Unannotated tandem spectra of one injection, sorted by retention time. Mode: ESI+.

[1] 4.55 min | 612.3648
Product m/z:
109.101 123.042 126.094 163.040 164.075 165.054 180.103 181.107 182.080 208.075 209.078 223.096 223.144 281.151 287.132 303.168 304.176 305.187 308.180 317.149 328.149 349.166 351.181 358.089 484.248 484.272 487.200 487.280 487.374 488.284 489.281 558.163 609.309 609.361 610.344 612.363
INTENSITY:
3 4 4 4 5 4 55 12 6 4 4 4 4 5 6 34 5 5 4 6 4 4 4 4 5 7 4 95 4 33 4 4 4 9 8 100

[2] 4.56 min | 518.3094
Product m/z:
99.045 101.060 107.089 109.072 117.072 123.043 123.082 133.102 137.057 159.118 161.134 181.085 187.149 206.085 209.119 211.098 237.107 251.130 259.202 291.198 309.170 382.236 383.243 400.252 401.268 418.260 455.309 464.294 499.303 501.298 515.259 515.425 516.299 516.344 516.414 518.311
INTENSITY:
3 4 3 3 3 5 3 3 6 3 4 3 4 4 3 3 6 3 3 4 3 9 3 7 5 5 3 3 3 4 4 5 6 4 7 100

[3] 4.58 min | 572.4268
Product m/z:
125.098 128.108 140.142 183.151 199.177 202.200 213.199 214.200 230.224 231.228 237.110 243.186 255.186 256.202 272.232 273.239 300.234 332.264 367.290 385.312 421.341 422.352 439.352 494.398 495.400 496.401 512.406 513.411 514.418 536.407 537.416 552.436 554.417 569.324 570.451 572.428
INTENSITY:
2 11 2 2 2 1 9 2 9 2 2 4 7 7 9 3 2 2 2 2 3 2 2 47 14 2 34 12 2 2 2 2 3 2 3 100

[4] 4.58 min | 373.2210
Product m/z:
105.067 119.088 121.102 144.091 145.102 159.120 167.025 200.158 213.111 230.134 247.934 265.080 287.130 291.137 299.053 355.262 371.110 373.220
INTENSITY:
7 5 4 4 7 4 4 4 4 4 5 4 4 4 8 7 12 100

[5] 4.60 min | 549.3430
Product m/z:
299.176 300.184 301.188 302.194 424.261 425.267 426.274 549.343
INTENSITY:
45 100 21 3 14 22 8 37

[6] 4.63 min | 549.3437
Product m/z:
227.155 299.177 300.184 301.187 302.190 424.262 425.268 426.270 549.344
INTENSITY:
2 50 100 21 2 10 19 7 29

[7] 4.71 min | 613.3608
Product m/z:
123.042 126.094 180.102 181.106 195.068 244.239 305.186 306.189 339.095 373.132 487.283 578.456 579.459 611.305
INTENSITY:
3 3 100 13 2 2 3 2 2 2 3 12 3 2

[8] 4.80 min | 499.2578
Product m/z:
93.070 107.089 121.103 123.043 135.118 137.062 149.099 173.131 181.088 187.151 191.105 195.102 197.079 209.084 231.092 237.112 251.093 255.118 267.122 269.107 270.107 273.111 287.118 288.121 289.124 297.131 305.127 306.131 323.141 368.264 386.201 386.271 404.284 497.278 497.392 499.264
INTENSITY:
4 4 6 11 4 5 3 5 6 5 3 4 4 4 3 7 4 3 4 43 5 9 55 7 5 4 100 20 10 8 3 13 11 6 6 12

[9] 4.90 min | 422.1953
Product m/z:
93.073 107.050 107.087 110.059 111.081 119.082 123.045 123.082 145.062 146.061 147.064 147.117 149.133 153.052 158.063 173.135 179.068 186.058 212.165 235.133 237.114 238.185 256.192 305.153 401.198 404.269 408.277
INTENSITY:
3 4 9 4 5 4 4 4 3 100 20 5 3 3 3 6 4 6 11 4 4 7 10 4 3 3 5

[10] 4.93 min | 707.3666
Product m/z:
107.087 123.042 163.075 197.078 253.108 255.128 272.097 283.113 290.105 311.146 343.168 346.182 357.154 369.159 393.156 401.183 417.208 419.187 439.191 457.199 470.265 522.262 546.266 564.268 580.269 582.282 583.295 595.350 690.375 704.371 705.385 707.365
INTENSITY:
5 4 4 4 4 4 4 4 12 7 5 6 4 4 4 5 6 4 15 11 4 5 5 6 4 27 12 7 4 4 4 100

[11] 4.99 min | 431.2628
Product m/z:
95.089 97.066 109.104 119.085 136.063 139.006 151.115 159.119 160.122 171.117 173.135 175.032 189.046 197.081 213.163 241.164 285.163 303.089 431.262
INTENSITY:
5 3 4 4 5 3 4 4 4 3 3 4 3 3 3 3 3 4 100

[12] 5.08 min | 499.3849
Product m/z:
95.088 101.062 105.070 107.089 121.064 123.044 133.108 137.056 143.084 147.120 181.087 185.134 195.096 203.144 237.116 251.130 255.126 264.231 292.233 293.233 306.253 309.255 310.239 311.243 327.264 334.251 335.250 336.253 352.259 380.290 397.318 398.317 412.303 480.288 497.313 499.386
INTENSITY:
4 3 3 3 2 5 2 4 2 3 3 3 2 2 5 2 3 4 5 2 5 3 28 9 3 14 4 2 7 3 26 7 2 2 4 100

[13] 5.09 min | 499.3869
Product m/z:
115.090 119.087 123.042 123.083 137.059 139.001 143.119 159.113 181.089 192.176 193.163 195.098 209.122 211.104 223.094 235.130 237.111 264.233 291.246 292.233 295.154 306.256 310.239 311.242 334.251 335.193 335.252 352.261 381.294 394.308 397.320 398.319 496.373 497.273 497.322 499.387
INTENSITY:
4 3 7 3 3 3 4 3 4 4 4 4 3 3 3 3 6 11 3 5 3 7 41 14 15 3 3 7 3 3 20 4 3 5 5 100

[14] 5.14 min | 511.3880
Product m/z:
93.073 107.084 123.039 125.061 137.095 149.134 154.138 191.110 193.081 197.079 209.081 237.111 253.146 267.119 268.066 297.143 321.123 331.084 343.196 409.251 409.319 410.323 411.332 451.278 509.282 509.325 511.385
INTENSITY:
2 3 3 3 2 2 3 2 2 3 3 4 3 2 2 2 2 2 2 3 59 12 2 2 3 3 100

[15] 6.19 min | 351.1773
Product m/z:
95.087 111.087 235.094 237.107 291.159 293.139 297.040 298.043 349.169 351.178
INTENSITY:
5 5 5 5 8 9 100 9 12 11

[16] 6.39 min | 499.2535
Product m/z:
88.043 98.985 121.105 123.039 123.080 135.078 139.072 155.010 173.025 179.069 181.084 189.047 195.100 201.171 209.082 209.115 235.129 237.113 251.126 255.126 293.147 295.152 309.134 313.274 314.281 326.270 346.207 351.173 393.236 497.282 497.354
INTENSITY:
5 5 5 10 5 5 5 26 7 6 9 6 8 5 5 5 7 19 6 5 6 6 5 100 13 5 5 5 8 9 20

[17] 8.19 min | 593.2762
Product m/z:
123.044 137.058 165.053 177.088 179.070 193.084 197.081 209.077 209.115 221.077 235.132 237.111 251.133 267.118 295.154 311.148 351.183 369.190 432.197 435.240 447.214 459.218 460.224 461.240 462.240 505.231 533.255 534.256 535.267 565.296 591.238 591.303 591.407 591.477 593.276
INTENSITY:
3 1 1 1 2 1 2 1 1 1 1 3 1 1 1 1 1 2 1 1 1 1 4 2 2 2 22 9 3 2 1 1 1 1 100

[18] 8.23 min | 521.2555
Product m/z:
109.101 123.044 123.082 151.079 167.072 177.089 193.085 217.081 221.115 237.112 253.141 277.143 291.158 335.147 351.176 449.291 519.255 521.253
INTENSITY:
6 8 6 5 5 7 9 5 5 11 5 12 5 4 5 6 8 100

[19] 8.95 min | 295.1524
Product m/z:
80.025 123.040 179.068 180.073 195.099 221.110 235.096 237.109 238.112 293.134 293.179 295.151
INTENSITY:
5 14 89 17 18 7 32 100 5 15 7 28

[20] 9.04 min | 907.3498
Product m/z:
123.041 137.059 139.073 195.100 197.085 237.109 251.089 295.155 409.219 549.259 907.353
INTENSITY:
5 5 4 7 5 4 4 4 4 4 100

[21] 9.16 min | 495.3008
Product m/z:
115.077 123.043 163.075 165.055 177.087 179.068 179.105 181.085 184.889 193.085 195.101 197.077 209.080 223.093 225.077 233.115 235.131 237.112 239.089 251.124 253.111 265.104 281.135 283.116 291.155 293.137 295.154 307.153 309.127 309.167 311.145 323.153 493.203 493.250 493.323 495.301
INTENSITY:
3 18 5 4 6 11 5 8 4 7 11 6 9 4 4 4 9 27 4 15 7 4 5 4 6 6 13 10 6 8 4 3 3 10 4 100

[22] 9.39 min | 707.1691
Product m/z:
121.065 123.042 137.058 193.083 197.078 209.077 217.120 226.953 237.109 251.124 255.117 265.107 267.119 279.159 283.121 293.131 293.177 295.149 296.160 297.157 309.127 323.151 343.180 351.176 355.072 357.069 357.150 361.028 361.197 370.192 381.156 397.190 407.194 409.221 705.377 707.167
INTENSITY:
2 6 5 2 3 4 2 2 7 3 2 2 2 2 2 2 2 5 2 2 2 2 2 3 2 3 2 2 2 2 2 2 2 2 3 100

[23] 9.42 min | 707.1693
Product m/z:
123.042 137.059 153.054 163.076 177.087 179.069 181.084 193.082 195.102 200.951 209.080 223.092 237.115 249.113 251.125 255.128 267.121 279.120 291.116 295.152 299.067 309.165 311.150 323.150 363.173 367.174 369.183 381.190 386.190 387.203 401.210 409.223 411.235 437.217 705.365 707.170
INTENSITY:
15 11 6 5 5 4 10 4 9 8 10 5 10 8 7 5 7 4 4 12 4 4 5 9 5 9 4 5 6 6 4 6 5 4 14 100

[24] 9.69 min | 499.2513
Product m/z:
121.065 123.043 137.058 163.072 177.091 179.070 179.104 181.085 184.891 193.083 193.118 195.099 197.078 207.097 209.080 209.113 211.093 221.082 221.114 223.094 226.953 235.130 237.109 238.116 249.110 251.087 251.125 253.106 255.126 267.123 295.153 309.131 309.168 325.162 369.190 497.273
INTENSITY:
11 50 26 16 16 42 31 47 17 23 10 51 22 10 33 10 15 10 11 12 13 34 100 13 10 10 35 12 10 20 47 12 24 12 20 19

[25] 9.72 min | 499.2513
Product m/z:
123.042 137.059 163.072 165.054 177.087 179.067 179.105 181.084 183.065 184.889 193.083 195.099 197.080 209.079 221.114 223.096 235.094 235.133 237.110 238.117 251.126 252.131 253.107 253.143 255.119 267.121 283.116 293.174 295.152 309.130 309.166 311.147 325.167 369.188 497.234 497.277
INTENSITY:
58 11 15 14 12 29 17 51 10 13 25 27 27 30 11 21 10 18 100 23 50 11 20 12 17 15 12 10 44 14 27 26 14 21 11 19

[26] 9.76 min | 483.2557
Product m/z:
121.061 123.043 137.057 165.051 177.089 179.070 180.073 181.084 193.086 195.099 197.079 209.079 209.113 211.093 221.120 223.094 225.071 235.132 237.110 251.092 251.128 253.106 253.144 255.120 267.121 283.115 293.138 295.152 309.126 309.164 311.185 351.178 353.195 481.241 481.266 483.258
INTENSITY:
22 44 38 11 23 31 14 56 42 48 16 24 11 12 15 12 12 30 100 11 20 17 14 11 15 15 22 40 14 12 14 22 13 24 27 27

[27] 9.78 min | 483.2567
Product m/z:
121.064 123.042 137.058 163.076 165.055 177.094 179.069 181.085 184.890 193.084 195.100 207.100 209.077 209.118 221.116 223.093 235.133 237.110 238.117 239.090 249.109 251.091 251.127 255.121 279.120 293.139 293.174 295.151 296.157 309.170 311.151 351.179 353.199 365.201 481.247 483.261
INTENSITY:
11 61 18 11 10 19 41 41 12 28 27 11 23 21 13 29 34 100 13 9 12 10 31 13 9 11 12 60 15 11 10 13 12 11 28 26

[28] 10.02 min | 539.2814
Product m/z:
123.043 137.058 163.072 165.051 177.089 179.068 179.105 181.084 193.083 195.100 197.078 200.955 209.081 223.094 235.129 237.111 239.123 249.110 251.126 252.132 267.122 277.143 279.152 282.281 293.136 293.166 295.152 307.152 309.167 311.152 311.191 325.162 351.177 353.189 537.262 539.283
INTENSITY:
60 24 13 18 16 22 17 31 30 55 25 14 19 25 28 100 15 20 28 16 19 18 13 24 32 16 74 16 20 17 16 17 18 17 25 35

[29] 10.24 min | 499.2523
Product m/z:
123.043 137.058 151.075 158.964 163.072 179.069 179.105 181.085 183.066 193.081 195.100 197.080 209.079 211.095 221.117 223.096 226.951 235.128 237.110 238.114 251.126 253.104 253.141 255.116 267.123 279.121 293.141 293.173 295.151 309.165 311.148 325.165 369.189 439.241 497.269 499.256
INTENSITY:
72 37 12 12 14 31 13 40 12 16 37 21 16 15 14 36 13 28 100 15 25 13 20 15 17 15 11 12 56 27 26 15 19 12 33 15

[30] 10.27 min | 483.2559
Product m/z:
121.063 123.043 137.057 139.073 164.079 177.089 179.067 179.105 181.084 193.083 195.099 197.078 209.079 221.115 223.094 235.130 237.110 238.114 251.086 251.126 253.140 267.119 279.160 291.158 293.138 293.172 295.151 309.131 309.169 311.148 311.185 351.181 353.195 481.245 481.279 483.257
INTENSITY:
17 60 12 11 11 31 41 14 55 20 37 15 28 18 30 29 100 15 11 35 11 13 12 11 25 11 66 11 14 18 11 20 22 20 20 29

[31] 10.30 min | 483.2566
Product m/z:
121.064 123.042 137.058 163.075 177.089 179.068 181.084 183.066 193.083 195.101 197.077 205.086 209.078 209.113 211.094 223.096 235.131 237.110 238.114 251.087 251.124 253.105 253.139 267.118 279.157 293.134 293.173 295.149 309.165 311.150 351.181 353.196 423.198 481.247 481.274 483.250
INTENSITY:
11 42 19 13 12 51 43 13 29 37 15 13 25 21 16 25 23 100 12 12 16 13 15 13 14 20 14 51 14 10 15 14 12 18 26 31

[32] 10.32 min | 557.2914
Product m/z:
123.042 137.058 158.964 165.051 177.091 179.069 179.103 181.084 193.084 195.099 197.079 209.079 216.924 221.115 223.095 235.131 237.111 239.126 249.110 251.123 253.103 255.121 267.124 269.138 293.136 293.175 295.153 296.155 307.154 309.168 311.143 323.145 369.193 383.206 555.290 557.291
INTENSITY:
100 28 13 15 23 25 13 64 35 73 39 21 16 11 23 20 79 12 14 21 14 28 17 15 12 15 49 12 20 23 30 12 21 14 23 32

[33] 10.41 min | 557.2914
Product m/z:
123.042 137.058 158.965 163.075 177.090 179.067 181.086 183.062 193.084 195.099 197.080 209.080 211.092 216.925 221.116 223.095 226.951 235.131 237.111 251.126 253.106 253.143 267.124 269.134 293.137 293.176 295.151 309.166 311.147 329.156 351.178 353.195 367.172 369.188 555.278 557.285
INTENSITY:
100 32 21 18 13 23 48 13 30 46 28 28 15 15 20 17 15 13 67 31 16 23 28 16 17 24 44 17 21 13 26 14 14 15 20 19

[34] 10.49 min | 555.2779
Product m/z:
90.978 123.043 137.058 158.966 163.075 165.052 177.092 179.069 181.085 193.084 195.100 197.080 207.098 209.079 211.094 216.925 223.095 226.954 235.131 237.111 251.127 253.103 253.144 267.120 269.137 277.140 293.139 295.150 309.131 309.164 311.149 325.162 351.175 425.214 553.257 553.295
INTENSITY:
24 100 45 17 21 19 16 28 61 39 54 38 19 33 19 26 28 22 20 94 35 28 22 22 18 27 21 64 19 22 23 17 23 19 20 19

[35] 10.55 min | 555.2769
Product m/z:
123.043 137.057 158.964 177.088 179.068 179.105 181.083 193.086 195.100 197.079 207.100 209.078 223.095 226.953 235.133 237.110 251.127 253.104 253.143 265.103 267.121 269.136 279.121 293.138 295.151 307.156 309.129 309.167 311.147 351.179 365.189 369.187 425.226 427.233 553.259 553.297
INTENSITY:
71 35 19 14 27 17 40 34 52 27 14 33 27 15 26 100 34 16 27 22 18 20 14 24 38 15 21 25 35 15 17 18 14 16 24 27

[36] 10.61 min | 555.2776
Product m/z:
123.042 137.057 158.966 177.088 179.106 181.086 193.085 195.098 197.079 209.078 211.093 219.096 223.095 226.953 235.131 237.111 238.112 251.126 253.141 267.119 269.134 277.140 279.123 293.138 293.174 295.153 307.152 309.129 309.165 311.148 351.177 367.171 367.207 427.236 553.263 553.306
INTENSITY:
59 31 23 24 16 55 35 48 45 31 29 17 24 25 38 100 21 37 15 27 19 18 16 27 18 54 19 21 17 45 29 16 22 16 24 32

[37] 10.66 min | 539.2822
Product m/z:
123.044 132.988 137.057 177.090 179.070 179.103 181.085 193.083 195.099 200.951 209.079 219.102 221.116 223.099 235.133 237.110 239.125 251.127 277.141 279.117 282.283 293.137 293.172 295.117 295.151 307.153 309.168 311.148 349.195 351.179 353.194 369.192 409.215 537.290 537.369 539.286
INTENSITY:
46 12 24 17 24 14 32 16 46 15 21 12 14 26 30 100 14 35 14 15 16 39 17 14 58 17 14 18 12 17 24 13 23 25 13 27

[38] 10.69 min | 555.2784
Product m/z:
123.043 137.059 158.965 165.052 177.087 179.070 179.104 181.085 183.065 193.085 195.100 197.081 207.103 209.078 211.095 223.093 226.954 235.130 237.111 251.125 253.143 255.122 267.118 269.135 277.141 281.134 293.139 295.119 295.152 296.159 309.131 309.169 311.146 351.181 369.188 553.296
INTENSITY:
66 30 30 19 26 29 19 71 15 29 64 38 15 27 19 38 29 27 100 48 25 25 18 16 18 17 23 17 78 15 22 29 43 21 17 28

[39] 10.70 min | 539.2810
Product m/z:
123.043 137.055 177.090 179.067 181.084 193.085 195.099 197.080 200.954 209.078 211.096 219.100 221.117 223.091 235.130 237.110 239.088 249.108 251.126 253.145 267.121 277.143 279.122 282.282 293.135 295.153 307.151 309.134 309.171 311.143 351.177 353.191 369.187 537.254 537.292 539.280
INTENSITY:
56 15 11 30 42 25 39 21 18 24 11 12 14 18 19 100 14 12 32 11 13 19 14 18 19 63 19 11 12 16 28 16 12 23 18 28

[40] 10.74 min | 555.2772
Product m/z:
123.042 137.058 158.964 177.088 179.068 181.084 183.067 193.085 195.100 197.079 207.099 209.081 211.094 216.923 223.093 226.950 235.131 237.110 251.123 255.120 267.120 277.142 279.121 295.153 309.167 311.147 311.175 349.165 351.176 353.156 365.191 369.183 425.214 427.231 553.295 555.282
INTENSITY:
78 37 31 19 25 48 20 32 52 32 15 38 19 14 34 18 36 100 35 26 23 19 17 47 18 33 15 14 16 16 16 20 16 20 32 26

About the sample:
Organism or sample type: Ceratotherium simum simum
MS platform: maXis
Study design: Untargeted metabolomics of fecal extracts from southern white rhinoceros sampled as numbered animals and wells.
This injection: extract: methanol; material: feces; method: C18 RP-UHPLC, positive mode, Bruker maXis Impact
Dataset: SD Zoo - TheWilds - Maxis
Repository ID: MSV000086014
